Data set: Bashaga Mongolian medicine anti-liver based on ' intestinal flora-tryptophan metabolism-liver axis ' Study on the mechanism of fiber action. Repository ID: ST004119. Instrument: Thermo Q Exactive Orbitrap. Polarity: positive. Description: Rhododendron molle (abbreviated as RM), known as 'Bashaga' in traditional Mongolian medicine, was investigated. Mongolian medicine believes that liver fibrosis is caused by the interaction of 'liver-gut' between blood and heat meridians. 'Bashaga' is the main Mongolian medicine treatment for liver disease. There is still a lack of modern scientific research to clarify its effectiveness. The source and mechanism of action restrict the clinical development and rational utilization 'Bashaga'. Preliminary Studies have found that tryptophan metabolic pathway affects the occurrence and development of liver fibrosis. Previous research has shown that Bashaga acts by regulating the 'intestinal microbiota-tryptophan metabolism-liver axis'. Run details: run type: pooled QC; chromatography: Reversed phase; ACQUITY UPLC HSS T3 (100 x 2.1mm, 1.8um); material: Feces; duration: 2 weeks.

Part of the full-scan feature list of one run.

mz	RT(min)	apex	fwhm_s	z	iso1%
295.2019	2.79	4.3e5	11	-	-
292.1298	2.79	4.1e5	11	-	-
204.1599	2.79	3.5e5	13	-	-
261.1237	2.79	3.3e5	23	-	-
215.0918	2.79	3.2e5	8	-	-
192.1022	2.79	3.1e5	27	-	-
155.0706	2.79	3.1e5	21	-	-
117.9600	2.79	2.9e5	59	-	-
319.1294	2.79	2.9e5	25	-	-
254.1027	2.82	2.4e6	8	-	-
304.1872	2.82	1.5e6	11	-	-
281.1864	2.82	1.1e6	8	-	-
314.2077	2.82	1.0e6	11	-	-
341.1712	2.82	7.4e5	36	-	-
374.2291	2.82	7.2e5	8	-	-
248.1398	2.82	6.9e5	11	-	-
178.9911	2.82	6.3e5	42	-	-
172.0971	2.82	5.8e5	34	-	-
357.2135	2.82	5.8e5	15	-	-
301.1762	2.82	5.6e5	25	-	-
156.1023	2.82	5.5e5	13	-	-
264.1596	2.82	5.4e5	13	-	-
294.1453	2.82	5.1e5	29	-	-
339.1558	2.82	5.0e5	13	-	-
352.1869	2.82	4.9e5	19	-	-
191.0707	2.82	4.9e5	8	-	-
250.1440	2.82	4.6e5	15	-	-
222.1492	2.82	4.1e5	13	-	-
280.1295	2.82	3.9e5	21	-	-
296.1973	2.82	3.8e5	11	-	-
284.1497	2.82	3.7e5	31	-	-
348.1928	2.82	3.6e5	15	-	-
380.1820	2.82	3.4e5	19	-	-
282.1704	2.82	2.7e5	13	-	-
230.0485	2.86	2.0e6	6	-	-
146.1179	2.86	1.6e6	11	-	-
324.2174	2.86	1.6e6	8	-	-
305.1710	2.86	1.4e6	11	-	-
303.0067	2.86	1.2e6	8	-	-
245.1611	2.86	1.1e6	9	-	-
105.0705	2.86	1.0e6	6	-	-
286.1767	2.86	1.0e6	13	-	-
313.1399	2.86	9.4e5	11	-	-
319.1515	2.86	9.4e5	13	-	-
305.1500	2.86	8.0e5	15	-	-
327.1919	2.86	7.7e5	21	-	-
381.2280	2.86	7.6e5	11	-	-
199.9757	2.86	6.4e5	27	-	-
172.9567	2.86	6.2e5	51	-	-
316.2234	2.86	5.5e5	9	-	-
328.1869	2.86	5.2e5	13	-	-
114.9675	2.86	5.0e5	50	-	-
330.2027	2.86	4.6e5	30	-	-
324.1559	2.86	4.6e5	23	-	-
316.1870	2.86	4.5e5	25	-	-
277.1556	2.86	4.5e5	30	-	-
363.1918	2.86	3.9e5	11	-	-
252.1599	2.86	3.9e5	8	-	-
367.1510	2.86	3.7e5	8	-	-
351.1921	2.86	3.4e5	32	-	-
320.1613	2.86	2.8e5	19	-	-
195.0656	2.86	2.7e5	13	-	-
291.1705	2.86	2.6e5	23	-	-
174.9538	2.86	2.1e5	17	-	-
262.1654	2.86	2.1e5	13	-	-
319.1657	2.89	2.3e6	9	-	-
146.0604	2.89	2.1e6	11	-	-
248.1496	2.89	1.7e6	11	-	-
335.1605	2.89	1.7e6	11	-	-
198.1129	2.89	1.4e6	19	-	-
328.2234	2.89	1.3e6	11	-	-
383.1820	2.89	5.1e5	17	-	-
277.1186	2.89	4.6e5	21	-	-
227.1757	2.89	4.3e5	13	-	-
338.2076	2.89	3.3e5	23	-	-
287.1395	2.89	2.5e5	19	-	-
220.1546	2.93	1.6e6	11	-	-
249.1600	2.93	1.1e6	15	-	-
249.1236	2.93	1.1e6	11	-	-
260.1033	2.93	8.6e5	6	-	-
134.0968	2.93	8.1e5	15	-	-
321.1811	2.93	5.8e5	21	-	-
318.2025	2.93	4.3e5	13	-	-
337.1400	2.93	3.9e5	25	-	-
307.1764	2.93	2.8e5	17	-	-
225.1600	2.93	2.3e5	9	-	-
495.2974	2.96	1.4e6	8	-	-
223.1081	2.96	1.2e6	17	-	-
321.1449	2.96	6.6e5	15	-	-
280.0821	2.96	3.3e5	9	-	-
394.2338	2.96	2.7e5	13	-	-
340.2120	2.96	2.5e5	19	-	-
286.1441	3.00	1.6e6	8	-	-
247.1079	3.00	9.7e5	11	-	-
285.1235	3.00	8.7e5	13	-	-
334.1761	3.00	3.5e5	17	-	-
338.1962	3.00	1.7e5	9	-	-
278.1965	3.04	2.1e6	17	1	14
493.2814	3.04	2.0e6	8	-	-
349.1762	3.04	1.3e6	13	-	-
165.0549	3.04	9.9e5	11	-	-
391.1867	3.04	9.1e5	11	-	-
315.1677	3.04	8.6e5	17	-	-
164.0708	3.04	8.5e5	8	-	-
443.2752	3.04	3.0e5	21	-	-
307.9855	3.07	1.8e6	10	-	-
344.0333	3.07	1.7e6	8	-	-
405.8070	3.07	1.1e6	8	-	-
144.0447	3.07	1.1e6	6	-	-
161.0123	3.07	9.6e5	8	-	-
148.0395	3.07	9.5e5	13	-	-
333.1811	3.07	9.1e5	15	-	-
330.2390	3.07	8.7e5	8	-	-
229.0974	3.07	8.5e5	8	-	-
355.2231	3.07	8.5e5	15	-	-
262.1189	3.07	8.4e5	13	-	-
234.1338	3.07	8.4e5	8	-	-
302.1502	3.07	8.0e5	8	-	-
217.0975	3.07	8.0e5	8	-	-
373.2449	3.07	7.5e5	8	-	-
359.2293	3.07	7.0e5	11	-	-
288.1708	3.07	6.3e5	10	-	-
313.1628	3.07	6.1e5	10	-	-
498.2811	3.07	5.4e5	11	-	-
247.1443	3.07	5.3e5	23	-	-
342.2390	3.07	5.0e5	13	-	-
366.2027	3.07	4.5e5	27	-	-
335.1965	3.07	3.6e5	8	-	-
211.1696	3.07	3.5e5	15	-	-
236.1647	3.07	3.4e5	15	-	-
274.2017	3.07	3.2e5	27	-	-
261.0866	3.07	2.8e5	8	-	-
394.1975	3.07	2.4e5	15	-	-
337.1870	3.07	2.1e5	11	-	-
194.1179	3.10	2.0e6	8	-	-
114.0918	3.10	1.9e6	10	-	-
248.1396	3.10	1.6e6	8	-	-
322.2015	3.10	1.6e6	8	-	-
362.2416	3.10	1.5e6	6	-	-
429.2964	3.10	1.5e6	17	-	-
248.1647	3.10	1.2e6	6	-	-
251.1755	3.10	1.0e6	15	-	-
302.2075	3.10	9.8e5	17	-	-
285.1810	3.10	9.5e5	15	-	-
332.2182	3.10	8.4e5	17	-	-
462.3491	3.10	8.2e5	8	-	-
427.2828	3.10	6.6e5	70	-	-
316.2231	3.10	6.5e5	13	-	-
289.1185	3.10	6.3e5	8	-	-
342.2027	3.10	6.1e5	10	-	-
155.9909	3.10	5.9e5	68	-	-
323.1967	3.10	5.6e5	13	-	-
316.2123	3.10	5.5e5	13	-	-
311.1470	3.10	5.0e5	17	-	-
289.1548	3.10	4.7e5	21	-	-
202.0865	3.10	4.4e5	10	-	-
212.1283	3.10	4.3e5	13	-	-
167.9989	3.10	3.7e5	59	-	-
167.9821	3.10	2.7e5	21	-	-
320.1859	3.10	2.7e5	11	-	-
133.0651	3.10	2.3e5	17	-	-
439.1866	3.14	2.5e6	8	-	-
520.2810	3.14	2.0e6	6	-	-
152.9952	3.14	1.8e6	68	-	-
225.1488	3.14	1.5e6	11	-	-
222.0763	3.14	1.2e6	11	-	-
207.1383	3.14	1.2e6	11	-	-
354.1452	3.14	1.0e6	8	-	-
131.1565	3.14	1.0e6	8	-	-
239.1028	3.14	8.3e5	8	-	-
363.2171	3.14	6.3e5	23	-	-
375.1913	3.14	6.0e5	13	-	-
161.1328	3.14	5.3e5	15	-	-
195.9938	3.14	5.2e5	55	-	-
111.9849	3.14	4.7e5	93	-	-
241.1068	3.14	2.9e5	32	-	-
183.0807	3.14	2.9e5	46	-	-
333.1335	3.18	1.9e6	10	-	-
110.5223	3.18	1.4e6	29	-	-
232.1911	3.18	1.2e6	8	-	-
109.0229	3.18	1.1e6	42	-	-
344.2546	3.18	1.1e6	8	-	-
297.1126	3.18	9.5e5	6	-	-
315.1230	3.18	8.5e5	19	-	-
178.0502	3.18	6.7e5	13	-	-
459.3458	3.18	6.6e5	15	-	-
380.2182	3.18	4.8e5	15	-	-
336.1918	3.18	4.8e5	21	-	-
234.1489	3.18	4.6e5	15	-	-
189.1277	3.18	3.2e5	46	-	-
243.1230	3.21	1.3e6	17	-	-
313.1186	3.21	8.4e5	13	-	-
283.1156	3.21	6.0e5	10	-	-
269.1375	3.21	5.7e5	17	-	-
392.2183	3.21	4.9e5	17	-	-
271.1542	3.21	3.9e5	36	-	-
125.0601	3.21	3.5e5	15	-	-
262.1553	3.21	2.9e5	10	-	-
260.1860	3.21	2.6e5	8	-	-
637.2868	3.25	2.4e6	8	1	35
